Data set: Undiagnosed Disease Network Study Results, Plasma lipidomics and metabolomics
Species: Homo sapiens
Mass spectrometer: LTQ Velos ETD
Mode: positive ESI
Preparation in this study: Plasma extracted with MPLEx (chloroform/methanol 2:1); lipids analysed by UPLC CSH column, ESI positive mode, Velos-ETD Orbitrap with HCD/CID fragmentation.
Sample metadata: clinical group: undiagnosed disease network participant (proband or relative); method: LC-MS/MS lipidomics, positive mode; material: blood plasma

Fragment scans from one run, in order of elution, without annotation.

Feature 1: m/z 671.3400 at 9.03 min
671.3359(0.52)|615.2751(1.00)|614.2714(0.24)|559.2125(0.45)|558.2097(0.21)|371.1887(0.42)|370.1860(0.48)|369.1821(0.32)|315.1254(0.09)|314.1234(0.13)|313.1198(0.14)|284.1132(0.05)|283.1097(0.06)|181.0260(0.14)

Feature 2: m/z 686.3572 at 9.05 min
529.9777(0.09)|503.3783(0.13)|500.3479(0.09)|497.2341(0.09)|411.0499(0.09)|393.2798(0.10)|373.9514(0.09)|356.9396(0.08)|343.2214(0.25)|336.2755(0.09)|287.0069(0.10)|245.0046(0.09)|184.0730(0.22)|171.2143(0.08)|159.8126(0.09)|132.0976(0.10)|128.9536(1.00)|106.1380(0.09)

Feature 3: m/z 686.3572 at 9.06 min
669.4971(1.00)|668.1837(0.25)|642.4330(0.24)|629.2045(0.11)|628.4677(0.25)|627.3446(0.52)|625.9539(0.14)|608.5207(0.09)|605.1516(0.41)|604.1110(0.16)|602.3921(0.09)|601.2556(0.50)|546.2711(0.15)|459.3045(0.07)|431.0317(0.12)|429.0587(0.07)|343.2839(0.11)|309.2282(0.07)

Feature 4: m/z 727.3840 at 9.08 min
709.5219(0.10)|708.5312(0.04)|705.9114(0.04)|691.4127(0.08)|670.3338(0.11)|669.3801(1.00)|665.4623(0.05)|664.5358(0.09)|645.2321(0.22)|643.2191(0.04)|642.1996(0.17)|640.4743(0.06)|629.5153(0.05)|610.6849(0.05)|607.3109(0.07)|569.4995(0.05)

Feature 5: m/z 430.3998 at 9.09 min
372.2258(0.29)|372.1668(0.22)|342.0210(0.28)|311.2949(0.93)|310.2802(0.23)|273.1886(0.17)|248.7862(0.20)|233.1377(0.20)|173.0333(1.00)|163.8374(0.16)|154.1893(0.15)|154.1829(0.14)|146.9803(0.21)|128.9544(0.27)|98.9837(0.53)

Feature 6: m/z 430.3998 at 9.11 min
413.3435(1.00)|412.3936(0.16)|403.3975(0.25)|395.2746(0.20)|373.1778(0.08)|372.1492(0.09)|371.2095(0.13)|361.1770(0.04)|344.9732(0.08)|343.0742(0.12)|342.0779(0.08)|340.3606(0.06)|329.3845(0.06)|319.1205(0.04)|315.3575(0.05)|311.2725(0.13)|297.2535(0.04)|175.1265(0.07)

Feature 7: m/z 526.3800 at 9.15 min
526.3776(0.29)|508.3666(0.12)|186.0778(0.26)|185.0770(0.37)|184.0733(1.00)|105.1101(0.13)|104.1068(0.43)

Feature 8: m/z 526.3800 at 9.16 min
508.4034(1.00)|507.4185(0.49)|186.1044(0.05)|185.0987(0.10)|184.0865(0.28)

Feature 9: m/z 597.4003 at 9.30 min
580.3495(0.13)|579.6877(0.08)|524.2575(0.05)|219.1273(1.00)

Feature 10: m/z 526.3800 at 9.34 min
526.3771(0.32)|508.3673(0.15)|186.0777(0.26)|185.0769(0.38)|184.0733(1.00)|105.1101(0.14)|104.1068(0.42)

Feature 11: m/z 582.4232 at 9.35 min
565.4595(0.43)|564.5460(0.09)|527.3652(0.06)|526.1852(0.65)|525.2066(0.10)|524.3481(1.00)|523.4078(0.05)|441.8282(0.18)|354.2226(0.10)|353.1394(0.09)

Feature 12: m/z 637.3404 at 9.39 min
637.3425(1.00)|581.2833(0.94)|581.2009(0.07)|525.2209(0.24)|353.1875(1.00)|297.1248(0.11)|241.0622(0.07)|165.0311(0.14)

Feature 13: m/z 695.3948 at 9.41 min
695.3893(0.14)|637.3411(1.00)|581.2794(0.36)|353.1875(0.18)|184.0722(0.05)|128.9538(0.10)

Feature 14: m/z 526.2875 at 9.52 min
526.2881(0.73)|483.2466(0.04)|465.2351(1.00)|184.0734(0.08)|167.9798(0.23)

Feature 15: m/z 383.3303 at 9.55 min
366.2561(0.18)|365.2522(1.00)|355.3462(0.06)|347.1055(0.06)|327.2199(0.06)|325.2213(0.07)|323.2788(0.09)|313.1854(0.07)|303.2077(0.06)|301.0760(0.08)|297.8975(0.05)|247.2184(0.11)|239.1732(0.06)|229.1444(0.06)|171.1568(0.06)|163.1724(0.09)|159.1108(0.06)|157.0750(0.12)

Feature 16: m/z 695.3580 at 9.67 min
678.0179(0.25)|677.3827(0.84)|676.4362(0.25)|659.4270(0.46)|637.6386(1.00)|636.8975(0.30)|635.3925(0.74)|621.4943(0.44)|613.5118(0.50)|612.8459(0.45)|610.1525(0.42)|609.5455(0.52)|597.5382(0.37)|571.5675(0.24)|471.1906(0.52)|453.2946(0.35)|414.1286(0.51)|309.1418(0.26)

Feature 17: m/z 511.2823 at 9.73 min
494.3796(0.04)|493.4398(0.07)|451.2509(0.15)|429.1233(0.13)|353.2329(0.07)|142.8513(1.00)

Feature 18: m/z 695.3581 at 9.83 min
686.3950(0.16)|678.9225(0.11)|677.4946(0.37)|658.4559(0.11)|651.1866(0.21)|637.4622(1.00)|636.2881(0.11)|635.3262(0.61)|614.0136(0.12)|613.3487(0.36)|612.6494(0.16)|611.2513(0.22)|610.4594(0.25)|603.3208(0.13)|595.5585(0.13)|579.3453(0.11)|539.2075(0.13)|453.1718(0.13)

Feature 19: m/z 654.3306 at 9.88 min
637.3066(0.27)|622.3134(0.07)|598.2222(1.00)|597.2180(0.13)|569.3535(0.07)|542.1600(0.50)|541.1566(0.13)|448.1722(0.20)|447.1702(0.15)|410.0670(0.08)|409.0593(0.07)|370.1859(0.57)|369.1821(0.51)|330.1002(0.09)|329.0956(0.13)|181.0260(0.28)|147.1166(0.05)|128.9532(0.09)

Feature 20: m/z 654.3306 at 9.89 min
637.3311(0.49)|598.2953(0.86)|597.3218(0.16)|572.1860(0.04)|569.3278(0.13)|542.1971(0.08)|448.2329(0.33)|447.1822(0.19)|370.2342(1.00)|369.1727(0.81)

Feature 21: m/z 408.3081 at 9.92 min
406.3420(0.17)|362.3397(0.64)|334.2389(0.17)|294.1609(0.04)|267.1731(0.04)|266.1872(0.80)|250.1049(1.00)|249.1119(0.26)|248.1612(0.09)|222.1215(0.22)|221.1304(0.95)|220.1446(0.17)

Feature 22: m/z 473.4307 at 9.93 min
455.2391(0.05)|417.2905(0.10)|340.3077(0.06)|315.3848(0.05)|314.3369(0.05)|286.2578(0.20)|244.0769(1.00)|228.2176(0.29)|226.2273(0.17)|209.1697(0.18)|198.1595(0.10)|191.1239(0.10)|181.2031(0.05)|173.1043(0.43)|163.1232(0.15)|149.0837(0.06)|147.0309(0.06)|131.0306(0.07)

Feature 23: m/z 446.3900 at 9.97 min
436.7869(0.10)|428.8608(0.09)|428.3617(0.22)|330.2887(0.18)|317.0453(0.09)|297.2776(0.18)|175.0443(0.42)|152.8924(0.10)|128.9534(1.00)|101.0180(0.10)

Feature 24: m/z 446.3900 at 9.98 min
430.1833(0.45)|429.2939(0.87)|428.4562(1.00)|418.3650(0.22)|411.2067(0.26)|388.0723(0.22)|387.1105(0.27)|386.1454(0.56)|373.2419(0.08)|372.3755(0.10)|368.8768(0.12)|364.0563(0.22)|361.0969(0.52)|360.0339(0.18)|326.3047(0.11)|312.3074(0.25)|297.2732(0.10)|163.1621(0.15)

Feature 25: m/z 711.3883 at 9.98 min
621.3132(0.06)|618.0579(0.05)|585.4031(0.04)|528.4337(0.08)|447.1697(0.31)|409.1861(0.04)|395.2602(0.05)|369.1819(1.00)|352.2144(0.04)|348.3431(0.04)|250.0785(0.04)|164.9210(0.08)|139.9072(0.04)|128.9537(0.13)|109.0825(0.04)

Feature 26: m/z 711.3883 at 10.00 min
693.3033(0.08)|653.4173(1.00)|652.5035(0.16)|651.4750(0.10)|629.3833(0.07)|627.1982(0.08)|626.3472(0.08)|447.2859(0.05)|369.2611(0.19)

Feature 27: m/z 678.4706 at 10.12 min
661.5063(0.25)|660.5521(0.06)|621.3319(0.10)|619.5859(0.08)|618.3929(0.08)|597.2388(0.10)|596.2192(0.06)|594.0261(0.05)|593.1475(0.18)|560.3892(0.08)|184.0367(1.00)

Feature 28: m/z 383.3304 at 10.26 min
366.3351(0.06)|365.2712(1.00)|355.2782(0.08)|339.0064(0.07)|327.1772(0.06)|325.0702(0.08)|324.0963(0.09)|323.1929(0.17)|301.0506(0.11)|299.0768(0.09)|298.0231(0.06)|285.2899(0.05)|271.2151(0.04)|253.3076(0.05)|247.2322(0.11)|175.1262(0.05)|163.1545(0.11)|157.0881(0.10)

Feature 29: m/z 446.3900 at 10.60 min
430.1294(0.48)|429.2881(1.00)|428.2671(0.53)|418.4446(0.08)|414.3798(0.18)|402.9167(0.12)|388.4008(0.22)|387.0881(0.16)|386.1715(0.21)|383.9877(0.10)|372.3554(0.10)|364.9253(0.13)|364.0021(0.17)|361.0426(0.39)|351.1577(0.10)|346.3940(0.07)|302.9666(0.07)|297.3363(0.09)

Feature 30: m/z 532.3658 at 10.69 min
523.8237(0.13)|515.4053(1.00)|514.4346(0.89)|507.9485(0.13)|497.4435(0.13)|496.5579(0.16)|487.9958(0.16)|474.0915(0.17)|473.0478(0.09)|472.0122(0.16)|469.2422(0.08)|458.4501(0.08)|450.9112(0.31)|450.1399(0.20)|447.9569(0.17)|446.9125(0.33)|371.2129(0.25)|368.8765(0.14)
